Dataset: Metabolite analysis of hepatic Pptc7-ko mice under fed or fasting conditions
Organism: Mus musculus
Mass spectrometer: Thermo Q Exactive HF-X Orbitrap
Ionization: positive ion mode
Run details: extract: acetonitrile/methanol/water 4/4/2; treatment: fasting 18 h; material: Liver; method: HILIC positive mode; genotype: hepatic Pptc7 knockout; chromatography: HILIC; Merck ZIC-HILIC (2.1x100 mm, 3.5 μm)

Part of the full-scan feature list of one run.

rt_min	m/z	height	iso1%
23.05	71.061	1.8e6	-
23.05	138.066	1.7e6	6
23.05	72.045	1.1e6	-
23.05	154.097	7.9e5	-
23.05	160.074	7.3e5	-
23.05	82.042	6.7e5	-
23.05	147.066	3.5e5	-
23.06	105.045	2.0e6	-
23.06	100.063	1.6e6	-
23.06	133.063	1.1e6	-
23.06	165.089	3.8e5	-
23.07	74.061	1.9e6	-
23.07	174.090	1.7e6	11
23.07	124.063	4.3e5	-
23.10	100.063	2.5e6	-
23.10	159.066	6.2e5	-
23.10	102.055	4.3e5	-
23.10	268.103	4.0e5	-
23.10	123.749	3.7e5	-
23.11	279.158	8.9e5	-
23.12	125.071	4.3e6	-
23.12	111.067	7.4e5	-
23.13	79.042	8.3e5	-
23.13	114.092	4.7e5	-
23.14	97.064	2.4e6	-
23.14	133.063	1.2e6	-
23.15	123.999	9.4e5	-
23.15	81.093	4.3e5	-
23.16	144.065	1.3e6	-
23.16	123.750	1.0e6	-
23.16	98.135	3.4e5	-
23.17	69.045	7.0e5	-
23.18	138.102	2.0e6	-
23.18	164.101	1.4e6	-
23.18	183.087	5.7e5	-
23.19	100.040	1.9e6	-
23.20	111.079	4.0e6	-
23.20	147.079	3.0e6	-
23.20	190.108	1.3e6	-
23.20	126.066	1.3e6	-
23.20	129.066	9.8e5	-
23.20	111.055	7.4e5	-
23.20	166.061	4.5e5	-
23.20	219.135	4.3e5	-
23.20	139.050	3.5e5	-
23.21	108.068	3.0e6	-
23.21	112.051	2.8e6	-
23.21	181.108	1.1e6	-
23.21	111.067	8.9e5	-
23.21	153.127	7.3e5	-
23.21	126.087	5.4e5	-
23.21	106.040	3.6e5	-
23.21	118.065	3.5e5	-
23.22	100.063	3.7e6	-
23.22	72.069	1.8e6	-
23.25	108.068	2.6e6	-
23.27	123.749	1.9e6	-
23.27	124.426	1.9e6	-
23.27	122.746	6.2e5	-
23.28	124.427	1.3e6	-
23.28	121.101	3.4e5	-
23.29	92.037	3.4e6	-
23.29	147.079	3.2e6	10
23.29	79.030	3.1e6	-
23.29	100.040	3.0e6	-
23.29	152.105	8.5e5	-
23.29	150.079	7.8e5	-
23.29	101.035	5.6e5	-
23.29	221.103	5.2e5	-
23.29	113.035	4.7e5	-
23.29	122.059	3.7e5	-
23.29	163.074	3.7e5	-
23.30	130.050	2.0e6	-
23.30	108.056	1.5e6	-
23.30	152.045	1.0e6	-
23.30	130.086	3.7e5	-
23.32	134.071	2.6e6	-
23.32	126.094	1.6e6	-
23.32	123.056	1.2e6	-
23.32	162.090	8.6e5	-
23.33	156.076	2.8e6	-
23.33	165.077	1.8e6	-
23.33	123.750	1.1e6	-
23.33	109.076	7.5e5	-
23.33	121.076	3.8e5	-
23.33	148.074	3.5e5	-
23.34	150.098	5.4e5	-
23.35	124.178	6.5e5	-
23.36	178.108	4.0e6	-
23.36	138.098	1.1e6	-
23.36	136.076	4.4e5	-
23.37	126.094	1.5e6	-
23.37	256.263	5.5e5	-
23.37	124.062	5.2e5	-
23.38	150.102	7.3e5	-
23.38	188.093	4.7e5	-
23.39	70.066	8.0e5	-
23.39	122.048	6.7e5	-
23.39	109.064	4.6e5	-
23.41	83.056	3.9e6	-
23.42	124.159	6.2e5	-
23.42	109.040	3.6e5	-
23.42	123.997	2.4e6	-
23.43	124.176	2.0e6	-
23.43	122.990	1.5e6	-
23.44	124.051	1.4e6	-
23.45	83.061	4.2e6	-
23.45	93.045	3.1e6	-
23.45	160.074	8.4e5	-
23.45	159.066	7.9e5	-
23.45	106.040	6.5e5	-
23.45	173.082	5.9e5	-
23.45	119.060	5.2e5	-
23.46	123.056	8.8e5	-
23.47	112.051	1.2e6	-
23.48	100.063	2.2e6	-
23.49	84.081	4.1e5	-
23.50	123.056	1.1e6	-
23.51	83.056	3.9e6	-
23.52	83.061	4.0e6	-
23.53	122.071	1.9e6	-
23.53	97.076	1.7e6	-
23.53	95.086	1.1e6	-
23.53	83.050	7.9e5	-
23.53	147.066	6.2e5	-
23.53	111.092	3.9e5	-
23.53	188.093	3.6e5	-
23.55	83.061	3.7e6	-
23.55	91.055	4.9e5	-
23.55	122.059	3.5e5	-
23.56	133.059	3.7e5	-
23.57	124.051	1.2e6	-
23.57	150.066	1.0e6	-
23.61	82.049	1.1e6	-
23.62	99.056	4.1e6	-
23.62	123.749	1.0e6	-
23.64	123.414	8.2e5	-
23.65	123.104	3.4e5	-
23.65	83.056	4.1e6	-
23.66	126.094	9.0e5	-
23.66	123.056	8.8e5	-
23.69	125.084	4.4e6	-
23.69	100.063	1.9e6	-
23.69	102.092	6.9e5	-
23.69	124.112	3.9e5	-
23.70	124.427	5.7e5	-
23.73	96.069	1.7e6	-
23.73	97.076	1.5e6	-
23.73	175.098	9.3e5	-
23.73	106.040	8.9e5	-
23.73	160.074	7.4e5	-
23.73	147.066	4.3e5	-
23.73	152.082	3.7e5	-
23.76	126.094	6.7e5	-
23.76	124.014	5.0e5	-
23.76	124.159	3.6e5	-
23.76	123.008	3.5e5	-
23.77	83.061	4.3e6	-
23.79	125.084	3.5e6	-
23.81	98.048	3.4e6	-
23.82	123.168	2.3e6	-
23.82	122.992	1.0e6	-
23.82	123.999	1.0e6	-
23.82	82.101	6.5e5	-
23.86	125.084	4.2e6	-
23.86	101.060	8.9e5	-
23.87	124.061	3.6e5	-
23.88	83.056	4.1e6	3
23.88	108.057	6.1e5	-
23.89	83.050	8.1e5	-
23.90	100.040	3.3e6	-
23.91	123.104	4.0e5	-
23.91	124.113	3.5e5	-
23.92	125.084	3.7e6	-
23.92	95.061	2.4e6	6
23.92	97.076	2.0e6	-
23.92	122.071	1.8e6	-
23.92	96.069	1.4e6	-
23.92	106.040	9.5e5	-
23.92	175.098	8.7e5	-
23.92	109.076	7.0e5	-
23.92	126.093	6.6e5	-
23.92	147.066	5.5e5	-
23.92	111.092	4.5e5	-
23.92	200.093	4.4e5	-
23.92	188.093	4.2e5	-
23.92	135.066	4.1e5	-
23.93	83.061	3.8e6	-
23.94	160.074	8.3e5	-
23.94	123.055	7.3e5	-
23.95	99.056	4.0e6	-
23.96	123.749	8.2e5	-
23.96	126.093	6.5e5	-
23.98	83.061	2.7e6	-
23.99	124.062	3.8e5	-
24.02	83.057	3.8e6	-
24.02	83.050	1.0e6	-
24.03	126.094	8.5e5	-
24.03	123.055	6.1e5	-
24.05	122.990	1.8e6	-
24.05	123.996	1.5e6	-
24.05	82.004	4.2e5	-
24.05	122.059	4.0e5	-
24.06	73.065	5.7e5	-
24.06	148.074	3.6e5	-
24.07	123.055	6.8e5	-
24.07	124.112	3.5e5	-
24.08	122.746	8.4e5	-
24.08	123.007	4.3e5	-
24.11	83.061	4.1e6	-
24.11	82.049	1.5e6	-
24.11	97.076	1.1e6	-
24.11	175.098	8.2e5	-
24.11	160.074	7.6e5	-
24.11	113.071	4.9e5	-
24.11	69.045	4.6e5	-
24.11	147.066	4.0e5	-
24.11	72.045	3.6e5	-
24.11	96.069	1.3e6	-
24.12	83.050	9.4e5	-
24.13	98.048	4.2e6	-
24.13	122.992	1.1e6	-
24.17	168.096	3.4e5	-
24.18	126.094	9.7e5	-
24.20	119.060	3.7e5	-
24.21	99.056	3.1e6	-
24.22	123.008	5.8e5	-
24.22	124.014	5.0e5	-
24.28	83.061	2.9e6	-
24.28	123.117	4.8e5	-
24.31	100.063	2.9e6	-
24.31	123.055	6.2e5	-
24.31	113.071	3.9e5	-
24.32	83.061	4.0e6	-
24.34	123.414	9.9e5	-
24.34	124.426	9.8e5	-
24.34	122.745	9.8e5	-
24.34	123.749	9.2e5	-
24.34	126.094	7.3e5	-
24.37	83.061	2.7e6	-
24.38	148.086	1.1e6	-
24.38	126.094	8.0e5	-
24.39	82.049	1.3e6	-
24.39	123.055	6.6e5	-
24.39	124.112	3.8e5	-
24.42	119.060	4.2e5	-
24.42	148.074	3.4e5	-
24.43	83.061	3.9e6	6
24.43	93.045	3.0e6	-
24.43	69.045	6.6e5	-
24.46	84.056	1.7e6	-
24.49	83.050	1.0e6	-
24.49	126.094	9.4e5	-
24.53	100.040	2.5e6	-
24.55	83.061	2.6e6	-
24.55	122.071	1.4e6	-
24.55	97.076	1.3e6	-
24.55	122.745	8.5e5	-
24.55	123.414	8.4e5	-
24.55	124.426	8.3e5	-
24.55	123.749	7.7e5	-
24.55	106.040	6.5e5	-
24.55	175.098	6.0e5	-
24.57	123.999	1.2e6	-
24.57	82.006	3.5e5	-
24.58	99.056	4.0e6	-
24.60	126.094	8.4e5	-
24.60	123.055	5.7e5	-
24.62	100.040	2.2e6	7
24.71	83.061	2.3e6	-
24.71	123.055	5.9e5	-
24.73	83.050	1.1e6	-
24.74	123.414	7.4e5	-
24.74	122.746	7.2e5	-
24.75	126.094	7.7e5	-
24.75	123.105	4.9e5	-
24.76	95.061	2.4e6	-
24.76	97.076	1.8e6	-
24.76	96.069	1.3e6	-
24.76	175.098	7.0e5	-
24.76	69.045	6.2e5	-
24.77	74.061	7.5e5	-
24.78	200.093	5.2e5	-
24.79	84.056	1.8e6	-
24.79	123.150	3.6e5	-
24.80	124.014	5.1e5	-
24.81	83.050	1.1e6	-
24.81	124.161	3.9e5	-
24.83	82.049	1.4e6	-
24.83	148.074	3.8e5	-
24.84	126.094	8.7e5	-
24.90	123.056	7.8e5	-
24.91	99.056	4.2e6	-
24.92	74.061	5.6e5	-
